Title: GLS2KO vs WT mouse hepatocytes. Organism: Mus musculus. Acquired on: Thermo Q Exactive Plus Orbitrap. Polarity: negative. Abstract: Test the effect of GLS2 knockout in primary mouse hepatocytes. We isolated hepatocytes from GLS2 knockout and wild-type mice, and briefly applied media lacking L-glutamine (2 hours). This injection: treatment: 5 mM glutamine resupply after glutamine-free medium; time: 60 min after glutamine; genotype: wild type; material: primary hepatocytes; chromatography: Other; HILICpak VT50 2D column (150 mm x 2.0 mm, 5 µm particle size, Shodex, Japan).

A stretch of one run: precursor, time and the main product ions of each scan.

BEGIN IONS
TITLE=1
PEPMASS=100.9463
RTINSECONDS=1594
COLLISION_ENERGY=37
100.9465 100
84.9515 5
END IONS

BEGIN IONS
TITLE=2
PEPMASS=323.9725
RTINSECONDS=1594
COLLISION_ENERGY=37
187.6041 10
149.9748 6
126.9054 100
107.4359 6
107.0655 6
89.6542 6
85.8581 6
71.3197 32
63.6957 6
60.7343 6
59.7740 7
58.7959 8
END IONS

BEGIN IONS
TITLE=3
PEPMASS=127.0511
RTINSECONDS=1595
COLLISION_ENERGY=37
126.9053 100
END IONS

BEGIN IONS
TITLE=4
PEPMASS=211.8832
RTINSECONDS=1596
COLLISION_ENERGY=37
211.8832 11
175.1028 2
126.9053 100
51.0003 3
END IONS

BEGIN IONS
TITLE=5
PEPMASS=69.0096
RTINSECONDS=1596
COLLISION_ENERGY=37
69.0094 100
58.3135 44
END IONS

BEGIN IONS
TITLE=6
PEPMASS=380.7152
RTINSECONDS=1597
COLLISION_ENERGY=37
380.7154 12
126.9053 100
71.9988 2
END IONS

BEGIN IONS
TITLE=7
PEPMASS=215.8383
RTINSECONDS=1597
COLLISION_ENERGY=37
215.8383 100
191.7874 5
185.0725 5
135.0043 5
126.9054 37
112.0778 6
84.9286 4
70.9940 5
END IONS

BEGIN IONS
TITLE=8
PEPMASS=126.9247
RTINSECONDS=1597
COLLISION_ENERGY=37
127.0517 1
126.9053 100
END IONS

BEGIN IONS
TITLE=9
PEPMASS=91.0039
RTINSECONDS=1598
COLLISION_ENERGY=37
72.4226 100
72.4188 47
72.2806 49
65.3980 49
61.3280 47
END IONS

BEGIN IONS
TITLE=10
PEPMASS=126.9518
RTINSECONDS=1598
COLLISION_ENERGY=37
127.0494 1
126.9054 100
END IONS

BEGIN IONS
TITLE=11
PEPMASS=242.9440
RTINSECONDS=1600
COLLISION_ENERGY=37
174.9567 100
146.9615 51
118.9666 8
114.9034 4
99.1150 3
68.0514 4
END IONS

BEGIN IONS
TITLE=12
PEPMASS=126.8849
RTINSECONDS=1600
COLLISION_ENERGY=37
127.0484 1
126.9054 100
126.7572 1
END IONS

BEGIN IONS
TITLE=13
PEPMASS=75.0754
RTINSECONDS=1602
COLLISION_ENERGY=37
75.0746 8
72.9932 100
END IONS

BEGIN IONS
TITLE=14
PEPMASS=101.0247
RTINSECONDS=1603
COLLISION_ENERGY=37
84.9515 100
END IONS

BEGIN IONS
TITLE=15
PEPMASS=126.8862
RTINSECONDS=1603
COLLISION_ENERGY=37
127.0498 1
126.9054 100
END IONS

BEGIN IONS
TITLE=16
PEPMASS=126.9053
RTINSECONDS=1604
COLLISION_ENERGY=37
126.9054 100
END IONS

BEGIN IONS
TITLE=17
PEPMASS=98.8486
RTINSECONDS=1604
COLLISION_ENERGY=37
82.9544 100
END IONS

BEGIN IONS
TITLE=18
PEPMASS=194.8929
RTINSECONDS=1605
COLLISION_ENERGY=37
194.8932 3
126.9053 100
END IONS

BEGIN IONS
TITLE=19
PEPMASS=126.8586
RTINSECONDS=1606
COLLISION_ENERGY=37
127.0515 1
126.9053 100
END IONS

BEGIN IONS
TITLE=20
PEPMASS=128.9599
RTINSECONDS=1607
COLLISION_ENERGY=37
119.9943 93
115.9166 77
83.7700 77
77.4876 100
76.3093 79
52.7885 75
51.9060 78
END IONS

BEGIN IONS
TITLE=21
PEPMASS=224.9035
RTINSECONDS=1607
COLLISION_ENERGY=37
126.9054 100
72.4240 3
END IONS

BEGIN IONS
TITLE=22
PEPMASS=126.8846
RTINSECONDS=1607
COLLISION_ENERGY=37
127.0494 1
126.9054 100
END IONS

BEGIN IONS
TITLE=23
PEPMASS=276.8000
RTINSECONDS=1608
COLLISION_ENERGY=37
276.8002 86
126.9054 100
END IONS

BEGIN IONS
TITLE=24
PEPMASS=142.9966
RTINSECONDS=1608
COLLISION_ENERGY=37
138.8362 19
95.4641 17
75.0088 100
72.6211 16
59.0459 18
END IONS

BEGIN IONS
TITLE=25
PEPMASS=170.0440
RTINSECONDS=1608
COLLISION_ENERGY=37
102.0564 100
88.0287 6
77.8867 6
65.8989 6
END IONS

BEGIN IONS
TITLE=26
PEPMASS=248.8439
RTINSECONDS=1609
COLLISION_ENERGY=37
248.8439 20
126.9054 11
112.9863 3
98.9493 100
END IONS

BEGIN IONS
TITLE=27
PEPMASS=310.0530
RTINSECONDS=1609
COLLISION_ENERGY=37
170.0435 59
126.9056 53
102.0562 100
59.8898 38
END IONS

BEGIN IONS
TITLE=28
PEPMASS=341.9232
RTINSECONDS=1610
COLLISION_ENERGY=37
183.3470 3
146.7022 2
126.9054 100
112.2375 3
110.9508 2
100.2084 3
71.1364 16
61.2438 3
END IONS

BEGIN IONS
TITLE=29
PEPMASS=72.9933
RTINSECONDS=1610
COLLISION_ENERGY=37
64.2353 100
END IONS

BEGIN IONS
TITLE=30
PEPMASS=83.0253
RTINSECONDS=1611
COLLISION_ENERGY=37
83.0254 100
72.2959 9
70.2941 6
53.2348 6
END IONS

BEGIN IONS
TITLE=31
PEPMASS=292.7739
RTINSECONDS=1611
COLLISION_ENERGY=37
292.7738 37
213.0302 4
185.8409 4
126.9054 100
END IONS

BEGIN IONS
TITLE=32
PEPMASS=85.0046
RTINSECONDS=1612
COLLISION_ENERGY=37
85.0046 100
72.4085 31
70.4992 15
63.8278 16
END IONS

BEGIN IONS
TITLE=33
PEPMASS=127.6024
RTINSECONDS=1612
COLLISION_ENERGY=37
119.5744 51
72.4353 100
56.9114 47
END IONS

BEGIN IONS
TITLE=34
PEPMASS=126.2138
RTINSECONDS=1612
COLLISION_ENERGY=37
126.2131 100
94.6914 80
73.4065 72
67.8908 71
54.0357 59
51.1650 75
51.0935 70
END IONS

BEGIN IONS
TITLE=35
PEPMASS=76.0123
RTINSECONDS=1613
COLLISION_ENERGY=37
76.0124 100
72.7761 12
58.8845 12
56.9611 11
56.9167 13
END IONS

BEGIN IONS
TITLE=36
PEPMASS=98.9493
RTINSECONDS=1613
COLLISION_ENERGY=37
98.9493 100
82.9544 4
END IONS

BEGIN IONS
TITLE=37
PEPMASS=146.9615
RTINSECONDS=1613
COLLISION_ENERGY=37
118.9667 19
71.0808 100
51.9913 15
50.0477 15
END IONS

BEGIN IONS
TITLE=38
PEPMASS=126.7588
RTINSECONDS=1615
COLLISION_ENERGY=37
126.9054 100
END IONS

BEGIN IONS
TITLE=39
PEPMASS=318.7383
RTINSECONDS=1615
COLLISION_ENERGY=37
318.7384 100
289.7487 2
146.6281 2
126.9053 19
111.4651 2
99.4176 2
85.4020 2
72.6228 3
END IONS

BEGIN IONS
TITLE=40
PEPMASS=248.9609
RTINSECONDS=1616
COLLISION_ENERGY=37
126.9053 12
112.9855 2
98.9492 100
END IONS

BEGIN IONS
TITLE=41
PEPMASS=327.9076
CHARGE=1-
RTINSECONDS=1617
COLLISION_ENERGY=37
126.9052 100
END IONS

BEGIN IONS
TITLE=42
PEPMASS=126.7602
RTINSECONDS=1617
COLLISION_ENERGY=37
126.9053 100
END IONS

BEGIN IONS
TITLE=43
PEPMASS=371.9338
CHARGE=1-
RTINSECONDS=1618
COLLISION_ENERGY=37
126.9052 100
END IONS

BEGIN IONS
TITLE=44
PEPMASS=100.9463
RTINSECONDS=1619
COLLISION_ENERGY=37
100.9463 100
84.9513 4
END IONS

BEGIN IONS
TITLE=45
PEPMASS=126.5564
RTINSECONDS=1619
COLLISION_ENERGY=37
126.9053 100
END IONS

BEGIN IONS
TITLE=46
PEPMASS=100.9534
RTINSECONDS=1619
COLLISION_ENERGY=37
84.9513 100
END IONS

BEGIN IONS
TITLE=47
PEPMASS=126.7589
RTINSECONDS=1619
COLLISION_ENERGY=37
127.0479 1
126.9054 100
END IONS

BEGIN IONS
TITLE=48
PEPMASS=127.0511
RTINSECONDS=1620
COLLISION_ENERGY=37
127.0489 1
126.9054 100
END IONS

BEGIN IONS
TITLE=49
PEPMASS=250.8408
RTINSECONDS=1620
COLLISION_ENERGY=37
250.8412 16
126.9052 9
100.9463 100
END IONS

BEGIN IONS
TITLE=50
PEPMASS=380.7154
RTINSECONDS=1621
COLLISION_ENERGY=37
380.7156 12
126.9054 100
END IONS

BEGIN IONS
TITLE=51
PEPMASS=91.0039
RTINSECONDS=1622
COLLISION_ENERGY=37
82.4088 81
73.5368 100
58.2751 88
END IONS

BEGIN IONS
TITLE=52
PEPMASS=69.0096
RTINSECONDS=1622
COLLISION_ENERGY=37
69.0097 100
END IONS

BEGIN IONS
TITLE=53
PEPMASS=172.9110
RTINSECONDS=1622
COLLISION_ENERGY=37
164.6992 69
154.9480 86
124.5224 73
75.0089 100
65.3508 62
64.9672 63
55.8419 67
50.7635 66
END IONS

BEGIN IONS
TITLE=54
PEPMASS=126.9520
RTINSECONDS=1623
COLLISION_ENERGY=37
127.0493 1
126.9054 100
END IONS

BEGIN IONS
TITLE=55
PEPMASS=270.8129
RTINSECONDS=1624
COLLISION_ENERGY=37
270.8141 2
126.9052 100
END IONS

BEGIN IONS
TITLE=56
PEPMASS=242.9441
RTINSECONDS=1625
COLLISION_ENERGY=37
214.0156 4
193.0724 6
174.9566 100
146.9617 76
118.9668 33
81.1082 4
73.0873 6
70.0711 4
END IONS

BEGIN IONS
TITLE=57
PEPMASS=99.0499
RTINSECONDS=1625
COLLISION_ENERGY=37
99.0502 16
82.9544 100
END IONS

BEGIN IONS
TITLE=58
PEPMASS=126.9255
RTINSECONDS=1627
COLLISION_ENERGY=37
126.9054 100
END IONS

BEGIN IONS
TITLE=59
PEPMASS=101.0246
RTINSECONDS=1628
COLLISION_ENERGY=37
84.9513 100
END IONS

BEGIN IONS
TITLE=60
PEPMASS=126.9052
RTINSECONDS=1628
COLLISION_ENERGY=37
126.9053 100
END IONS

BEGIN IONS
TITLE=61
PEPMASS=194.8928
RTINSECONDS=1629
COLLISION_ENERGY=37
194.8934 5
126.9053 100
END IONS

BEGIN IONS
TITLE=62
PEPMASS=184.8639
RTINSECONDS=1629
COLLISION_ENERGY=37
184.8646 40
126.9054 100
74.9168 7
60.9179 6
END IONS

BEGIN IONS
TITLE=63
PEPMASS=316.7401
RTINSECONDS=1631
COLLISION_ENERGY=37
316.7404 100
126.9054 23
112.9862 2
94.9362 1
END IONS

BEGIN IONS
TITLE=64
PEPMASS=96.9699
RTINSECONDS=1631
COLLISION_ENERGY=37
96.9697 6
79.0303 4
78.9593 100
END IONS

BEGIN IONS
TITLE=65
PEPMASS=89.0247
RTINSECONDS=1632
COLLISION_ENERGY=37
89.0248 63
72.3830 100
63.8635 49
55.1691 47
54.3065 43
END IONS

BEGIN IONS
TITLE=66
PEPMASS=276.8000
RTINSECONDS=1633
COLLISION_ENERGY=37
276.8003 86
126.9054 100
END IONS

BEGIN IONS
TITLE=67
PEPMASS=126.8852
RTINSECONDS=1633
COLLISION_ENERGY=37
127.0491 1
126.9054 100
END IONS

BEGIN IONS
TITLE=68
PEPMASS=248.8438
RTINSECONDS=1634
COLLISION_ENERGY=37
248.8442 19
126.9054 10
98.9492 100
END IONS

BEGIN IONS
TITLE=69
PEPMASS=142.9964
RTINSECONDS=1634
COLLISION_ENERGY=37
114.9894 15
111.0373 14
93.0163 16
89.9318 15
86.8951 13
75.0090 100
END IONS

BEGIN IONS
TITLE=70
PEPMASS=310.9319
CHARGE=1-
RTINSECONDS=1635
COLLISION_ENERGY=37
189.1050 8
174.9568 100
146.9615 55
133.9675 8
END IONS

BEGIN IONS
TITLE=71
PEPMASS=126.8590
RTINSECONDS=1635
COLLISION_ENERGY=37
127.0492 1
126.9054 100
END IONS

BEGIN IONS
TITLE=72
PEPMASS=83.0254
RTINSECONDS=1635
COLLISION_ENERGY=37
83.0253 100
71.8947 8
71.1374 27
71.1333 19
65.5859 10
63.4046 7
END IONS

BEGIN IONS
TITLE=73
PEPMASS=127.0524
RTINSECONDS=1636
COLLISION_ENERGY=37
126.9055 100
END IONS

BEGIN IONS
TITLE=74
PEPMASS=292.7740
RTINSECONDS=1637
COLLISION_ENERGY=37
292.7742 31
185.1932 3
169.4232 3
168.6650 3
152.7318 3
131.4414 3
126.9054 100
118.6976 3
96.3656 3
61.3964 3
END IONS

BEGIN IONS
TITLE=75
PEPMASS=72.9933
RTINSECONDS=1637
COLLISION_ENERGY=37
72.9932 100
70.9936 72
59.7066 59
54.1421 57
END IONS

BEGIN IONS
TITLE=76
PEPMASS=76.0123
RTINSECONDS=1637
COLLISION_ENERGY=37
76.0122 100
72.4327 16
END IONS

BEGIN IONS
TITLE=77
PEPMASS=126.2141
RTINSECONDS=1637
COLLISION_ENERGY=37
109.0520 100
62.9133 80
58.0832 99
52.0677 86
END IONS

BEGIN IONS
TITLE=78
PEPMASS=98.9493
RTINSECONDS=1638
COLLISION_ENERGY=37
98.9493 100
82.9544 4
END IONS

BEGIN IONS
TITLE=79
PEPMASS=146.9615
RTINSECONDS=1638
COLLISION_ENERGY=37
116.1311 27
80.2912 29
71.2234 100
71.2194 51
61.5388 28
56.3971 31
54.4407 27
END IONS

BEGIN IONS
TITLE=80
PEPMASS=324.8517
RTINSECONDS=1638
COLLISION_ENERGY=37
256.8644 28
230.7991 6
217.0076 5
126.9053 100
END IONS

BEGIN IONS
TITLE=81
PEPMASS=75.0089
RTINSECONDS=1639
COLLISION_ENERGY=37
75.0089 100
72.9933 7
END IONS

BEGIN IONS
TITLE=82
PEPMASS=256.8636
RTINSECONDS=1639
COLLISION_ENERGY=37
126.9053 100
120.4981 2
97.3821 3
71.0815 12
END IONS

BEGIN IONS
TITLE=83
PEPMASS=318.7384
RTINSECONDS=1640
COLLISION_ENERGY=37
318.7385 100
246.9678 2
244.2811 2
220.1015 2
145.0379 2
126.9054 31
78.1108 2
75.0123 2
END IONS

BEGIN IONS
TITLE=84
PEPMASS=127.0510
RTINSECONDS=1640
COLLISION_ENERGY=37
126.9055 100
END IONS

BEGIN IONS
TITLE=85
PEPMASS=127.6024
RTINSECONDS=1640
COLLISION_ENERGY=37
118.8287 88
101.7633 97
93.8445 97
79.2058 100
61.6182 86
51.2817 75
END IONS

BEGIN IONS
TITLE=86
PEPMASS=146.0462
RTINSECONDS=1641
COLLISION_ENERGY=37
139.8106 72
102.0562 100
72.6200 90
72.6165 80
54.9790 60
53.7128 66
END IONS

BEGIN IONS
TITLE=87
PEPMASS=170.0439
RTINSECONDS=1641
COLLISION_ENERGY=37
102.0563 100
80.1925 5
69.7938 5
65.3035 8
63.9537 5
58.8030 6
END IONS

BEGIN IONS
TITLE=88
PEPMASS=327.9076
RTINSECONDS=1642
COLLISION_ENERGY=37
126.9054 100
END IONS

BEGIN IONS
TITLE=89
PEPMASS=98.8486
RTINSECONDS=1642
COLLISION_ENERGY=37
82.9544 100
END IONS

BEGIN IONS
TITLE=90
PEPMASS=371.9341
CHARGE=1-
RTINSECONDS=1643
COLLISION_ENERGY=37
126.9054 100
END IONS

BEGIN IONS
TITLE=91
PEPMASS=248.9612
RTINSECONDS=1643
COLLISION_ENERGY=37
126.9053 11
112.9859 3
98.9492 100
END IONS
